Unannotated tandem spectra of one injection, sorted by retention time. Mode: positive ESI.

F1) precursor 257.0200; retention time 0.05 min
#1 111.0892/100
#2 115.9791/9
#3 140.0686/21
#4 147.1162/5
#5 168.8183/5
#6 189.0324/35
#7 216.0595/6

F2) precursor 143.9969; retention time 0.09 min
#1 84.9598/100
#2 97.0078/7
#3 102.9483/5
#4 102.9703/17
#5 120.0236/23
#6 120.9807/8
#7 121.9664/4
#8 122.0192/26

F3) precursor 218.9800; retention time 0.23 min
#1 84.9597/5
#2 102.9703/1
#3 116.9882/1
#4 134.9987/3
#5 153.0094/1
#6 162.9937/3
#7 172.9781/3
#8 182.9611/1
#9 190.9886/20
#10 191.9895/3
#11 200.9728/17
#12 201.9740/3
#13 218.9836/100

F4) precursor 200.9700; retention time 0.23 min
#1 84.9598/30
#2 102.9702/6
#3 116.9884/3
#4 134.9988/22
#5 141.1022/3
#6 153.0094/10
#7 162.9938/23
#8 163.9948/3
#9 172.9781/11
#10 190.9886/100
#11 191.9897/12
#12 200.9728/27

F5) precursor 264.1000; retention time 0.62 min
#1 101.0600/4
#2 128.0913/3
#3 163.0867/7
#4 165.1040/3
#5 182.1288/100
#6 230.8262/3
#7 264.1004/46

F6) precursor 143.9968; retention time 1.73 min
#1 84.9598/100
#2 97.0078/8
#3 102.9703/13
#4 117.0698/4
#5 120.0235/22
#6 120.9807/6
#7 122.0191/30

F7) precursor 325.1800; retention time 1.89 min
#1 101.0598/19
#2 140.8172/13
#3 207.1129/100
#4 237.9760/12
#5 248.1617/12

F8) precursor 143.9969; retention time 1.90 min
#1 84.9598/100
#2 97.0078/8
#3 102.9703/16
#4 120.0235/31
#5 120.9809/6
#6 121.9665/5
#7 122.0192/35

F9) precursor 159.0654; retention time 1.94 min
#1 57.0340/73
#2 68.0409/43
#3 72.9377/50
#4 74.9842/49
#5 76.9331/59
#6 88.9687/54
#7 112.0761/57
#8 113.9642/52
#9 117.9591/100
#10 143.0732/71

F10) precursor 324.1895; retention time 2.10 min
#1 51.9300/5
#2 84.0809/6
#3 86.0965/5
#4 306.2066/25
#5 324.1860/100

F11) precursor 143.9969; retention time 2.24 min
#1 84.9597/100
#2 97.0077/11
#3 102.9702/18
#4 120.0235/37
#5 120.9808/6
#6 121.9659/8
#7 122.0191/40

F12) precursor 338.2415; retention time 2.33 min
#1 51.9585/4
#2 70.0654/7
#3 86.0968/6
#4 88.9852/5
#5 101.8891/5
#6 130.9485/6
#7 218.8734/5
#8 320.2654/6
#9 338.2405/100

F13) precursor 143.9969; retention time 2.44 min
#1 84.9597/100
#2 97.0073/16
#3 102.9701/16
#4 120.0235/42
#5 120.9807/4
#6 121.9663/11
#7 122.0191/48

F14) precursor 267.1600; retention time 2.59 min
#1 150.9617/66
#2 157.0612/100
#3 162.2067/57
#4 206.9177/55
#5 226.1448/57
#6 249.1478/59

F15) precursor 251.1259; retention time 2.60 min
#1 59.9666/3
#2 121.0468/2
#3 150.1277/4
#4 195.0089/3
#5 251.1253/100

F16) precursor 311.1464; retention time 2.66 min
#1 86.0964/17
#2 126.1631/9
#3 130.9641/10
#4 138.0915/13
#5 148.9547/10
#6 235.8295/9
#7 237.9108/10
#8 238.8210/12
#9 258.1497/11
#10 311.1464/100

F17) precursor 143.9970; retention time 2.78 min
#1 60.9582/5
#2 78.9971/3
#3 84.9597/100
#4 97.0077/14
#5 102.0131/3
#6 102.9702/18
#7 120.0234/51
#8 121.9661/9
#9 122.0191/69
#10 128.0622/4

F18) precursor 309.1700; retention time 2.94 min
#1 61.0311/4
#2 92.8647/4
#3 163.1226/5
#4 309.1686/100

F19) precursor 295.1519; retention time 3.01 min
#1 84.0804/6
#2 103.9900/5
#3 195.0920/29
#4 295.1477/100

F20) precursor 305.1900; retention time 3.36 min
#1 95.0856/6
#2 138.0912/11
#3 166.0860/16
#4 180.1018/100
#5 181.1056/4
#6 245.1642/9

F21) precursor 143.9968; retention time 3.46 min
#1 60.9581/8
#2 84.9598/100
#3 97.0076/16
#4 102.0128/7
#5 102.9704/13
#6 103.0543/4
#7 120.0236/65
#8 120.9808/4
#9 121.9661/24
#10 122.0192/79

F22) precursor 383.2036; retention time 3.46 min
#1 84.0807/7
#2 226.0457/23
#3 233.0104/7
#4 360.8292/6
#5 383.2037/100

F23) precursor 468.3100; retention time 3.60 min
#1 95.0609/3
#2 110.0712/77
#3 119.0851/4
#4 156.0769/100
#5 217.8615/4
#6 263.0547/4
#7 344.1700/5
#8 370.1184/3
#9 468.3083/35

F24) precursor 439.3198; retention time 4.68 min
#1 81.0699/59
#2 95.0855/85
#3 105.0698/53
#4 107.0854/83
#5 109.1011/45
#6 119.0854/84
#7 121.1009/47
#8 131.0857/35
#9 133.1010/61
#10 135.1167/35
#11 145.1012/69
#12 147.1166/62
#13 159.1167/100
#14 161.1320/64
#15 173.1329/69
#16 175.1477/49
#17 187.1479/71
#18 189.1635/55
#19 199.1476/40
#20 201.1636/53
#21 203.1798/49
#22 439.3237/91

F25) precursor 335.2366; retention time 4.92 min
#1 81.0701/11
#2 93.0699/17
#3 95.0857/18
#4 107.0859/14
#5 109.1016/33
#6 133.1013/9
#7 136.9542/8
#8 145.1018/14
#9 147.1169/30
#10 149.1327/16
#11 159.1174/16
#12 211.1500/9
#13 227.1445/8
#14 281.2271/7
#15 299.2369/29
#16 317.2497/10
#17 335.2341/100

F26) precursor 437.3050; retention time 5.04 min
#1 81.0698/23
#2 93.0701/14
#3 95.0856/52
#4 107.0856/36
#5 109.1010/34
#6 119.0851/54
#7 121.1010/28
#8 133.1010/56
#9 145.1011/41
#10 147.1168/36
#11 157.1012/27
#12 159.1166/76
#13 161.1327/65
#14 171.1166/43
#15 173.1327/75
#16 175.1481/33
#17 187.1481/41
#18 199.1483/39
#19 213.1637/15
#20 217.1593/14
#21 419.2924/14
#22 437.3020/100

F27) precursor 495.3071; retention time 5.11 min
#1 64.0363/2
#2 106.9189/2
#3 341.2190/2
#4 413.2369/8
#5 431.2483/20
#6 432.2513/3
#7 449.2571/11
#8 495.3077/100

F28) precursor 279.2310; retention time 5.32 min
#1 67.0545/56
#2 69.0702/17
#3 81.0700/89
#4 83.0854/9
#5 93.0701/17
#6 95.0856/100
#7 107.0856/37
#8 109.1011/59
#9 111.0804/11
#10 121.1010/29
#11 123.1166/17
#12 133.1009/9
#13 135.1166/15
#14 145.1010/8
#15 147.1163/10
#16 161.1331/9
#17 173.1320/9
#18 206.1149/14
#19 243.2122/8
#20 259.0538/8
#21 261.2210/35
#22 279.2346/72

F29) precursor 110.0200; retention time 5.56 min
#1 67.0546/7
#2 72.9374/4
#3 77.9989/10
#4 87.0041/100
#5 96.0094/11

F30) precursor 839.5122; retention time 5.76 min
#1 409.1819/13
#2 410.1964/4
#3 411.1979/100
#4 412.2018/13
#5 427.1932/16
#6 429.2086/87
#7 430.2119/12
#8 447.2188/8

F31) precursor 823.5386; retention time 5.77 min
#1 221.8064/4
#2 395.2249/4
#3 413.2358/39
#4 414.2380/4
#5 431.2459/64
#6 432.2514/5
#7 449.2569/100
#8 450.2600/6
#9 467.2670/15

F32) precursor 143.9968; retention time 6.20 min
#1 60.9580/16
#2 62.9294/18
#3 70.0130/5
#4 79.0180/36
#5 84.9598/32
#6 88.0233/12
#7 97.0079/4
#8 102.9705/7
#9 103.9556/14
#10 120.0238/4
#11 120.9650/11
#12 121.9662/100
#13 122.0192/27

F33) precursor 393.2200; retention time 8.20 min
#1 92.9999/6
#2 206.1378/6
#3 307.1366/10
#4 309.1511/26
#5 311.1680/28
#6 327.1618/12
#7 328.9573/7
#8 329.1772/100
#9 330.1809/8
#10 347.1893/29

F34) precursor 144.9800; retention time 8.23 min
#1 62.9294/20
#2 103.9555/13
#3 121.9661/100
#4 144.9819/4

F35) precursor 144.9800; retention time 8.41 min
#1 62.9294/18
#2 103.9555/13
#3 121.9661/100
#4 144.9825/3

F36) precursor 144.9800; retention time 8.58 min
#1 62.9294/19
#2 103.9556/13
#3 121.9661/100
#4 144.9818/4

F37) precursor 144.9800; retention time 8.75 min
#1 62.9294/20
#2 103.9555/13
#3 121.9661/100

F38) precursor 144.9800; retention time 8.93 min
#1 62.9294/20
#2 103.9555/13
#3 120.9649/5
#4 121.9661/100
#5 144.9822/4

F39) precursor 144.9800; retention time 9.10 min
#1 62.9294/20
#2 103.9555/15
#3 120.9647/5
#4 121.9661/100
#5 144.9819/4

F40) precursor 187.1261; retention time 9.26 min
#1 71.0434/8
#2 83.0853/8
#3 88.0214/86
#4 96.9272/9
#5 120.9752/8
#6 122.9644/100
#7 145.9803/20
#8 154.9541/15
#9 179.1494/10

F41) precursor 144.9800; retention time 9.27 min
#1 62.9294/20
#2 103.9555/13
#3 120.9646/3
#4 121.9660/100
#5 144.9819/4

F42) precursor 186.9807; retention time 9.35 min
#1 59.0296/8
#2 88.0215/75
#3 120.9653/9
#4 122.9643/100
#5 126.0567/10
#6 145.9811/19
#7 173.0269/8
#8 182.8517/8

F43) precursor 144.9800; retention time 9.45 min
#1 62.9294/16
#2 103.9555/14
#3 121.9661/100
#4 144.9822/4

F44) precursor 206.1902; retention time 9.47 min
#1 113.9637/3
#2 115.9640/64
#3 133.9746/19
#4 165.9908/3
#5 184.0015/8
#6 206.1904/100

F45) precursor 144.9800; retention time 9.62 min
#1 62.9294/21
#2 103.9556/14
#3 120.9651/5
#4 121.9661/100
#5 144.9820/4

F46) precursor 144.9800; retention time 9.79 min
#1 62.9294/19
#2 103.9556/14
#3 120.9652/4
#4 121.9661/100
#5 144.9827/4

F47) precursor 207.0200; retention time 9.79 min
#1 115.9640/100
#2 133.9746/30
#3 156.9908/3
#4 165.9916/6
#5 184.0012/12

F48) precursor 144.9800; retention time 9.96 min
#1 62.9294/23
#2 103.9556/14
#3 121.9661/100
#4 144.9825/4

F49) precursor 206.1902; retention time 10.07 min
#1 51.0119/2
#2 115.9641/63
#3 116.9722/4
#4 119.8868/2
#5 133.9742/18
#6 165.9913/4
#7 184.0014/4
#8 206.1905/100

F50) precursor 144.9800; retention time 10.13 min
#1 62.9294/20
#2 103.9554/13
#3 121.9660/100

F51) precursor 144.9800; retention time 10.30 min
#1 62.9295/18
#2 103.9554/16
#3 121.9661/100
#4 144.9818/6

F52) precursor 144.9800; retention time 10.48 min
#1 62.9294/22
#2 103.9558/16
#3 121.9661/100
#4 144.9819/5

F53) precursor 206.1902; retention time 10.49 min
#1 95.8652/2
#2 115.9641/60
#3 133.9746/19
#4 184.0010/4
#5 206.1903/100

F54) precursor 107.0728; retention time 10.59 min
#1 67.0544/4
#2 76.9533/4
#3 79.0545/8
#4 96.1192/5
#5 107.0729/100

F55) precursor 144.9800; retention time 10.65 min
#1 62.9296/20
#2 103.9557/13
#3 121.9661/100
#4 144.9821/3

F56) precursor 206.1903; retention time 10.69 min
#1 92.1071/2
#2 115.9641/60
#3 116.9719/3
#4 133.9746/13
#5 165.9920/2
#6 184.0016/5
#7 206.1904/100

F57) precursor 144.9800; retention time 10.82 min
#1 62.9295/18
#2 103.9556/17
#3 121.9661/100

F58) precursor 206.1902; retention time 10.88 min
#1 115.9641/65
#2 133.9749/23
#3 165.9909/4
#4 184.0008/5
#5 206.1903/100

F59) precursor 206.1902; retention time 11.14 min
#1 54.9656/2
#2 115.9640/50
#3 133.9743/12
#4 184.0016/3
#5 206.1902/100

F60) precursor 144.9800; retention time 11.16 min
#1 62.9295/19
#2 103.9557/17
#3 121.9661/100

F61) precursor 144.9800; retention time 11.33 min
#1 62.9295/18
#2 103.9554/11
#3 121.9661/100
#4 144.9828/4

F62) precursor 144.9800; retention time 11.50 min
#1 62.9295/22
#2 103.9557/13
#3 121.9661/100
#4 144.9818/4

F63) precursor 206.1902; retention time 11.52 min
#1 71.0621/3
#2 90.0755/3
#3 115.9640/100
#4 133.9744/22
#5 184.0016/7
#6 200.2103/4
#7 206.1905/100

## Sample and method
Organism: Rattus norvegicus
MS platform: Q Exactive
Setting: site MI
Material: cecum
Extract: 50% MeOH
Method: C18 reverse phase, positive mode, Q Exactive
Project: CMI - SEED - Cecum Metabolomics
Accession: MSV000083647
